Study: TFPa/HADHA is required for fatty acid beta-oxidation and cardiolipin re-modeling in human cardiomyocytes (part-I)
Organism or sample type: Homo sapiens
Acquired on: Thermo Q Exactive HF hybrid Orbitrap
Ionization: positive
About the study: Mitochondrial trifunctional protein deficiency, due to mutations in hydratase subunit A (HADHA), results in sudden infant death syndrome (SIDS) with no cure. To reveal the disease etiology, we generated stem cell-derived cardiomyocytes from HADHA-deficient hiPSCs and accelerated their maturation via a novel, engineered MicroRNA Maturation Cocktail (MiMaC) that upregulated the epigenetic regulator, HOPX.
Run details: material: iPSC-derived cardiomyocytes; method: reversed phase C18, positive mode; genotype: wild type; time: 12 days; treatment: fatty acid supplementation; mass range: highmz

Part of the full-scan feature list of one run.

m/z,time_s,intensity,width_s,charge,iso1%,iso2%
1344.581,200,1.3e8,2,2,175,-
1856.830,200,1.1e7,2,1,122,77
1779.749,200,1.7e6,2,1,73,-
1386.619,200,1.2e6,2,2,183,-
1821.793,200,7.6e5,2,2,242,-
1782.733,200,6.2e5,2,1,47,-
1786.759,201,1.2e8,2,2,144,-
1769.731,201,2.1e7,2,1,116,69
1347.551,201,1.8e7,3,2,87,-
1814.781,201,9.6e6,2,1,122,70
1358.587,201,6.1e6,2,2,174,-
1800.766,201,5.0e6,2,2,240,-
1870.846,201,2.8e6,2,1,111,73
1780.245,201,1.4e6,2,1,47,-
1379.611,201,1.4e6,2,2,205,-
1336.565,201,1.4e6,2,2,120,-
1815.283,201,1.3e6,3,1,107,37
1828.800,201,9.0e5,2,2,132,-
1842.819,201,7.5e5,2,1,121,75
1372.601,201,6.9e5,3,2,179,-
1387.816,201,5.6e5,3,1,101,54
1813.768,201,4.5e5,2,-,-,-
1355.541,201,4.4e5,2,-,-,-
1361.077,201,1.5e6,3,2,198,-
1349.530,202,7.2e6,2,2,178,-
1821.190,202,5.1e5,2,2,128,-
1378.513,202,5.0e5,3,2,96,-
1297.629,202,5.3e5,2,-,-,-
1564.011,234,1.3e6,2,1,93,51
1585.992,234,1.0e6,2,1,95,65
1607.974,234,6.6e5,2,1,103,78
1782.794,251,1.2e7,3,1,114,68
1824.843,251,6.9e6,4,1,122,81
1838.859,251,2.3e6,4,1,137,84
1666.901,251,8.6e5,2,1,54,26
1810.828,251,6.7e5,4,1,108,73
1687.879,251,6.2e5,2,1,109,53
1796.800,251,4.4e5,4,1,100,72
1781.776,251,4.2e5,4,-,-,-
1754.767,251,3.7e7,3,1,120,72
1737.741,251,2.1e7,3,1,117,70
1759.718,251,2.0e7,3,1,119,69
1347.736,251,9.0e6,3,1,85,40
1641.898,253,2.4e6,2,1,103,56
1663.879,253,2.0e6,2,1,97,63
1658.924,253,4.2e5,2,1,110,65
1568.041,253,3.6e6,3,1,95,51
1546.058,253,2.6e6,2,1,94,46
1337.732,253,9.6e5,2,1,91,43
1563.085,253,5.3e5,2,1,105,-
1528.046,253,4.6e5,2,1,98,62
1590.022,254,1.6e6,3,1,96,61
1612.004,254,6.3e5,3,1,104,62
1265.735,255,1.3e6,3,1,69,27
1676.023,255,4.9e5,2,1,102,62
1654.041,256,9.3e5,4,1,97,56
1740.041,257,2.5e6,3,1,103,56
1718.060,257,2.0e6,2,1,99,54
1762.022,257,1.0e6,3,1,104,58
1784.005,257,5.3e5,4,1,107,59
1508.069,257,4.4e5,1,1,90,49
1766.056,259,6.0e5,3,1,88,49
1744.069,260,5.3e5,3,1,74,36
1792.073,261,2.5e6,3,1,104,62
1770.091,261,2.0e6,3,1,110,58
1814.054,261,7.7e5,3,1,122,62
1743.061,261,7.6e5,3,-,-,-
1720.075,261,6.2e5,3,1,91,58
1615.080,261,4.5e5,2,1,93,50
1227.758,261,4.7e6,3,1,69,28
1460.069,261,8.4e5,2,1,85,42
1510.084,261,5.4e5,2,1,85,52
1249.740,263,1.5e7,3,1,68,28
1562.120,269,4.7e5,2,1,94,48
1612.139,269,4.3e5,2,1,98,52
1203.737,273,9.8e5,3,1,68,26
1586.119,273,4.3e5,2,1,94,74
1564.136,274,9.6e5,4,1,93,49
1251.757,274,5.7e5,3,1,69,31
1579.095,275,6.3e5,2,1,92,52
1601.077,275,4.6e5,2,1,90,59
1557.116,275,4.7e5,2,1,90,45
1522.078,276,1.3e6,2,1,97,57
1507.121,276,8.7e5,2,1,87,85
1538.114,276,6.1e5,3,1,86,42
1485.137,276,4.5e6,4,1,93,45
1500.098,276,3.5e6,3,1,89,47
1475.100,276,6.4e5,3,2,132,-
1478.115,277,2.0e6,3,1,85,53
1467.090,277,1.7e6,3,1,95,53
1489.073,277,5.7e5,5,-,-,-
1464.119,277,4.9e5,3,2,130,-
1433.104,277,5.4e6,3,1,99,42
1535.154,277,1.6e6,3,1,95,53
1512.099,277,1.2e6,3,-,-,-
1454.612,277,5.5e5,4,2,202,-
1757.425,277,4.4e5,3,2,249,-
1406.144,278,1.2e8,3,1,88,40
1459.121,278,1.9e7,3,1,92,44
1428.124,278,1.7e7,4,1,91,40
1428.626,278,4.1e6,4,1,54,13
1481.104,278,2.0e6,5,1,88,51
1417.133,278,1.6e6,3,2,191,-
1447.121,278,1.2e6,4,1,102,50
1405.937,278,7.3e5,3,1,98,42
1406.349,278,6.3e5,4,1,96,51
1433.602,278,6.0e5,3,1,59,-
1768.418,278,5.7e5,3,2,222,-
1407.308,278,4.8e5,4,1,49,-
1779.410,278,8.4e5,3,2,223,-
1457.101,279,5.1e5,5,2,102,-
1453.132,279,1.1e6,3,1,91,-
1536.087,280,4.7e5,5,1,87,-
1410.111,281,1.3e6,4,1,48,-
1431.089,281,8.8e5,2,1,95,-
1434.051,282,2.6e6,2,1,86,39
1412.071,283,2.0e7,2,1,85,38
1514.116,283,2.3e6,2,1,78,37
1488.102,283,1.7e6,2,1,85,42
1462.086,283,1.7e6,2,1,90,41
1512.099,283,1.4e6,2,1,88,-
1496.108,283,9.6e5,3,1,92,-
1543.082,283,6.4e5,2,1,83,49
1446.054,283,4.8e5,2,1,84,46
1470.092,283,4.2e5,2,1,109,-
1435.124,283,1.2e6,2,1,87,39
1482.111,283,8.1e5,2,1,83,44
1587.044,283,5.8e5,2,1,86,41
1565.055,283,5.3e5,3,1,89,52
1649.089,285,8.4e5,3,1,92,50
1674.093,285,3.9e6,3,1,75,37
1673.089,285,2.1e6,2,-,-,-
1696.075,285,1.4e6,3,1,92,49
1438.085,285,7.7e5,3,1,85,43
1699.097,285,4.6e5,4,1,81,48
1724.107,286,1.8e6,3,-,-,-
1746.090,286,7.4e5,2,1,91,51
1818.084,287,4.7e5,2,1,115,-
1796.101,287,4.6e6,2,1,101,58
1725.112,287,2.0e6,3,1,63,29
1723.103,287,9.0e5,3,-,-,-
1641.086,287,6.6e5,2,1,96,58
1774.122,288,3.4e7,3,1,107,61
1620.113,288,6.6e6,4,-,-,-
1791.146,288,5.9e6,3,1,108,62
1619.108,288,6.8e6,4,-,-,-
1649.085,288,1.8e6,4,1,102,64
1750.118,288,1.5e6,3,1,110,61
1669.125,290,4.6e7,3,1,103,56
1621.116,290,3.7e6,5,1,35,-
1514.335,290,1.0e6,4,1,94,-
1564.133,290,3.8e8,3,1,100,50
1564.363,290,3.3e6,3,1,103,52
1691.103,290,2.2e6,4,1,84,44
1515.289,290,1.5e6,4,-,-,-
1565.507,290,6.6e5,3,-,-,-
1574.147,290,5.7e5,5,-,-,-
1566.581,291,4.7e5,3,-,-,-
1514.115,291,1.1e8,3,1,93,-
1487.152,291,8.8e6,3,1,92,46
1464.099,291,7.2e6,8,1,97,49
1586.110,291,4.9e6,3,1,111,45
1530.089,291,4.3e6,3,1,96,56
1504.074,291,2.6e6,3,1,120,-
1544.082,291,2.5e6,3,1,104,-
1645.126,291,2.1e6,7,-,-,-
1695.135,291,1.5e6,3,1,105,59
1437.131,291,1.5e6,4,1,71,34
1564.435,291,1.3e6,3,1,95,57
1570.145,291,1.2e6,3,-,-,-
1550.108,291,1.1e6,3,1,102,30
1515.219,291,1.1e6,2,-,-,-
1575.127,291,9.9e5,3,2,132,-
1550.613,291,9.5e5,3,2,119,-
1955.895,291,6.5e5,2,-,-,-
1591.596,291,5.7e5,3,1,33,-
1635.081,291,5.2e5,3,1,99,65
1523.106,291,5.1e5,7,1,77,-
1536.095,292,1.5e6,3,1,88,-
1586.619,292,6.0e5,3,1,84,58
1590.146,293,4.0e7,4,1,100,50
1594.104,293,2.4e6,2,1,132,-
1612.125,293,9.3e5,3,1,113,74
1667.101,293,5.1e5,4,1,64,-
1540.130,293,5.8e7,3,1,92,-
1562.111,293,1.9e6,3,1,90,-
1481.077,293,1.2e6,4,1,68,30
1480.071,293,7.8e5,5,-,-,-
1556.099,293,7.8e5,3,-,-,-
1675.095,293,5.0e5,3,-,-,-
1625.078,293,4.7e5,3,-,-,-
1616.162,294,1.4e7,3,1,106,55
1557.110,294,1.5e6,3,1,69,41
1512.097,294,8.4e5,2,1,69,-
1463.154,294,8.3e5,4,-,-,-
1564.622,294,5.6e5,7,-,-,-
1529.072,294,4.6e5,3,-,-,-
1567.149,294,1.2e8,4,1,51,19
1490.116,294,3.1e7,3,1,89,43
1507.095,294,4.9e6,4,1,75,35
